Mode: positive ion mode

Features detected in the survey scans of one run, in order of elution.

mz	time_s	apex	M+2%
549.370	783	7.8e1	-
465.193	783	7.6e1	-
465.689	783	5.0e1	-
693.393	783	3.4e1	-
271.072	783	2.2e1	-
223.985	783	1.5e1	-
335.240	783	4.7e1	-
473.235	783	3.1e1	-
113.967	783	2.4e1	-
464.188	783	1.9e1	-
184.982	784	4.7e1	-
839.426	784	4.4e1	-
140.996	784	2.7e1	-
869.379	784	1.9e1	-
457.200	784	5.7e1	-
813.372	784	1.8e1	-
113.018	785	2.8e1	-
158.965	786	2.7e1	-
142.991	787	1.6e1	-
223.978	787	1.5e1	-
590.376	787	2.1e1	-
493.139	788	2.8e1	-
591.050	788	1.6e1	-
549.380	789	6.5e1	-
491.137	789	6.0e1	-
263.225	789	4.2e1	-
489.130	789	1.8e1	-
874.436	790	2.8e1	-
812.378	790	2.8e1	-
279.187	790	2.1e1	-
458.206	791	1.8e1	-
353.253	791	8.1e1	-
143.961	791	4.5e1	-
140.999	792	2.9e1	-
110.022	793	2.1e1	-
839.415	793	3.8e1	-
115.967	794	3.2e1	-
101.074	794	2.4e1	-
141.957	794	2.1e1	-
154.962	794	1.4e1	-
241.877	795	2.1e1	-
492.143	795	2.1e1	-
158.962	795	2.8e1	-
115.970	795	2.5e1	-
313.249	795	1.4e1	-
263.228	796	7.3e1	-
591.063	796	2.3e1	-
112.520	797	2.7e1	-
973.349	797	2.6e1	-
488.133	797	1.6e1	-
869.424	797	5.8e1	-
269.169	797	1.8e1	-
917.429	798	7.6e1	23
302.964	798	5.2e1	-
145.958	798	2.0e1	-
870.411	798	3.0e1	-
113.016	798	2.5e1	-
939.406	798	2.3e1	-
840.428	798	2.1e1	-
925.348	799	1.7e1	-
302.968	799	3.7e1	-
493.138	800	3.9e1	-
537.163	800	2.6e1	-
488.141	800	1.8e1	-
140.995	800	3.0e1	-
113.964	800	2.1e1	-
919.458	800	1.8e1	-
304.969	801	1.8e1	-
100.018	801	1.7e1	-
173.023	801	1.4e1	-
335.240	801	1.7e1	-
965.441	802	4.8e1	-
143.959	802	3.4e1	-
973.352	802	2.7e1	-
165.985	802	2.1e1	-
917.419	802	6.7e1	-
541.151	802	4.6e1	-
271.084	802	2.6e1	-
536.151	803	1.9e1	-
270.088	804	5.0e1	-
918.421	804	4.2e1	-
291.097	804	1.4e1	-
987.445	804	2.3e1	-
541.141	805	5.3e1	-
115.967	805	3.2e1	-
145.956	805	1.6e1	-
467.219	805	1.4e1	-
139.992	806	5.6e1	-
143.963	806	4.9e1	-
313.252	806	3.1e1	-
182.962	806	3.0e1	-
418.224	806	2.8e1	-
304.963	806	2.5e1	-
142.991	806	1.8e1	-
270.084	807	7.0e1	-
966.461	807	3.8e1	-
100.015	807	1.5e1	-
338.260	808	3.8e1	-
113.968	808	1.8e1	-
1022.360	808	1.4e1	-
536.155	809	2.5e1	-
291.096	809	1.6e1	-
578.143	809	4.0e1	-
540.158	809	3.9e1	-
335.238	809	2.2e1	-
186.960	809	1.8e1	-
140.997	810	3.6e1	-
243.878	810	2.9e1	-
223.985	810	1.9e1	-
467.240	810	1.6e1	-
641.072	810	1.4e1	-
335.245	810	1.8e1	-
639.077	811	2.3e1	-
113.019	811	3.0e1	-
449.227	812	1.4e1	-
839.414	813	3.4e1	-
888.453	813	3.2e1	-
100.014	813	1.8e1	-
530.359	814	2.8e1	-
141.987	814	2.8e1	-
509.260	814	1.6e1	-
512.684	815	1.8e1	-
966.460	815	7.7e1	-
113.970	815	1.6e1	-
917.437	816	6.2e1	-
223.981	816	2.1e1	-
641.065	816	2.0e1	-
713.145	816	2.4e1	-
781.255	816	1.7e1	-
270.589	817	2.6e1	-
888.459	817	2.5e1	-
143.960	817	4.3e1	-
706.286	817	1.7e1	-
140.994	818	3.3e1	-
579.153	818	2.0e1	-
484.237	818	5.3e1	-
271.081	818	5.3e1	-
839.423	818	3.4e1	-
673.376	818	2.9e1	-
1019.351	818	2.0e1	-
511.192	819	5.4e1	-
711.143	819	5.0e1	-
1022.363	819	3.3e1	-
918.452	819	2.8e1	-
511.705	819	2.6e1	-
973.341	819	2.6e1	-
1018.367	819	1.6e1	-
511.184	819	6.2e1	-
139.990	819	6.1e1	-
578.151	819	5.2e1	-
271.086	819	5.0e1	-
304.963	819	4.5e1	-
988.423	819	3.9e1	-
512.194	819	3.6e1	-
542.146	819	3.0e1	-
691.384	819	2.3e1	-
540.637	819	1.6e1	-
947.440	820	3.6e1	-
512.184	820	3.1e1	-
142.991	820	1.6e1	-
513.169	820	1.4e1	-
290.596	820	7.0e1	-
711.157	820	3.8e1	-
291.596	820	3.8e1	-
101.075	820	2.2e1	-
780.241	820	1.7e1	-
448.229	821	7.1e1	-
313.248	821	5.2e1	-
538.152	821	2.7e1	-
680.094	821	1.4e1	-
540.149	821	7.0e1	-
467.239	821	2.6e1	-
141.961	821	2.1e1	-
154.968	821	1.4e1	-
536.154	822	3.5e1	-
507.214	822	2.7e1	-
158.960	822	1.4e1	-
145.954	822	2.1e1	-
182.963	823	2.9e1	-
100.017	823	1.7e1	-
184.982	823	5.2e1	-
376.304	823	3.0e1	-
270.587	823	2.3e1	-
291.097	824	1.8e1	-
338.260	824	2.4e1	-
290.599	825	4.3e1	-
538.143	825	2.4e1	-
165.991	825	1.8e1	-
223.988	826	2.3e1	-
143.961	827	4.2e1	-
100.013	827	1.6e1	-
545.342	828	2.8e1	-
457.206	828	2.7e1	-
263.229	829	2.7e1	-
223.984	830	2.2e1	-
142.989	830	1.9e1	-
841.446	830	1.4e1	-
113.020	831	3.1e1	-
186.976	832	2.9e1	-
385.271	832	1.7e1	-
